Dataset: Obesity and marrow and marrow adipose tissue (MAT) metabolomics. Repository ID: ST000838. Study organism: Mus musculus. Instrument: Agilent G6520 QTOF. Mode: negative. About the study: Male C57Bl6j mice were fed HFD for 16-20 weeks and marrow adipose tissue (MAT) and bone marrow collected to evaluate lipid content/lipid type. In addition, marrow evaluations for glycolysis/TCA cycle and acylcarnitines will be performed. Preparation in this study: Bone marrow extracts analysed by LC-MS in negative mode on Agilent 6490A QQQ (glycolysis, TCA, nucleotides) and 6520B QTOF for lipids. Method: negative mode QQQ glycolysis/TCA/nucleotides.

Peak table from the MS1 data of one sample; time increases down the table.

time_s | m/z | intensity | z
525 | 646.878 | 4.9e3 | 1
525 | 816.755 | 3.1e3 | -
525 | 942.679 | 2.3e3 | -
525 | 1036.652 | 2.2e3 | -
525 | 1030.648 | 2.1e3 | -
525 | 934.703 | 1.8e3 | -
525 | 746.811 | 1.8e3 | -
525 | 1020.637 | 1.7e3 | -
525 | 508.854 | 1.7e3 | -
525 | 1006.683 | 1.7e3 | -
525 | 996.659 | 1.6e3 | -
525 | 1034.661 | 1.6e3 | -
525 | 1198.578 | 1.6e3 | -
525 | 1196.564 | 1.6e3 | -
525 | 1080.646 | 1.6e3 | -
525 | 932.765 | 1.5e3 | -
526 | 720.948 | 3.2e3 | -
526 | 916.726 | 2.1e3 | -
526 | 1186.573 | 1.8e3 | -
526 | 1088.628 | 1.7e3 | -
526 | 883.717 | 1.7e3 | -
526 | 119.032 | 1.6e3 | -
526 | 1162.586 | 1.6e3 | -
526 | 1146.603 | 1.6e3 | -
527 | 768.836 | 3.2e3 | -
527 | 868.834 | 2.3e3 | -
527 | 966.676 | 2.2e3 | -
527 | 1136.606 | 1.8e3 | -
527 | 282.895 | 1.8e3 | -
527 | 1078.612 | 1.8e3 | -
527 | 1090.618 | 1.8e3 | -
527 | 1182.592 | 1.7e3 | -
527 | 1144.603 | 1.7e3 | -
528 | 1106.595 | 2.6e3 | -
528 | 982.660 | 2.2e3 | -
528 | 1014.664 | 1.8e3 | -
528 | 616.860 | 1.8e3 | -
528 | 1105.600 | 1.7e3 | -
528 | 1160.569 | 1.7e3 | -
529 | 1080.629 | 2.0e3 | -
529 | 1012.684 | 1.9e3 | -
529 | 1047.645 | 1.7e3 | -
530 | 604.845 | 3.6e3 | -
530 | 1000.636 | 2.7e3 | -
530 | 792.803 | 2.2e3 | -
530 | 1076.625 | 1.9e3 | -
530 | 894.694 | 1.9e3 | -
530 | 994.658 | 1.8e3 | -
530 | 770.757 | 1.7e3 | -
530 | 1142.599 | 1.6e3 | -
530 | 910.721 | 1.5e3 | -
531 | 410.905 | 6.8e3 | -
531 | 428.934 | 3.1e3 | -
531 | 964.686 | 2.6e3 | -
531 | 946.698 | 2.2e3 | -
531 | 922.700 | 2.1e3 | -
531 | 640.843 | 1.8e3 | -
531 | 122.969 | 1.8e3 | -
531 | 918.696 | 1.8e3 | -
531 | 1053.621 | 1.6e3 | -
531 | 852.750 | 1.6e3 | -
532 | 622.895 | 5.5e3 | -
532 | 810.826 | 2.6e3 | -
532 | 550.864 | 2.6e3 | -
532 | 876.712 | 1.9e3 | -
532 | 850.794 | 1.8e3 | -
532 | 874.835 | 1.7e3 | -
532 | 956.736 | 1.7e3 | -
532 | 1158.599 | 1.6e3 | -
532 | 1122.619 | 1.6e3 | -
532 | 900.721 | 1.6e3 | -
532 | 1126.607 | 1.5e3 | -
533 | 738.866 | 2.2e3 | -
533 | 1022.652 | 2.1e3 | -
533 | 435.954 | 1.9e3 | -
533 | 1002.652 | 1.8e3 | -
533 | 624.826 | 1.8e3 | -
533 | 962.665 | 1.7e3 | -
533 | 976.681 | 1.7e3 | -
533 | 1016.661 | 1.6e3 | -
533 | 592.851 | 1.6e3 | -
533 | 1094.631 | 1.6e3 | -
534 | 710.791 | 3.0e3 | -
534 | 1052.640 | 1.9e3 | -
534 | 1100.611 | 1.7e3 | -
534 | 648.848 | 1.7e3 | -
534 | 157.012 | 1.6e3 | -
535 | 1164.567 | 1.8e3 | -
535 | 698.830 | 1.6e3 | -
535 | 1018.647 | 1.6e3 | -
536 | 306.939 | 4.3e3 | -
536 | 758.768 | 2.4e3 | -
536 | 193.007 | 2.1e3 | -
536 | 1192.575 | 2.1e3 | -
536 | 1038.647 | 1.8e3 | -
536 | 1058.623 | 1.7e3 | -
536 | 1044.633 | 1.7e3 | -
536 | 1060.616 | 1.7e3 | -
536 | 1077.601 | 1.6e3 | -
536 | 948.653 | 1.6e3 | -
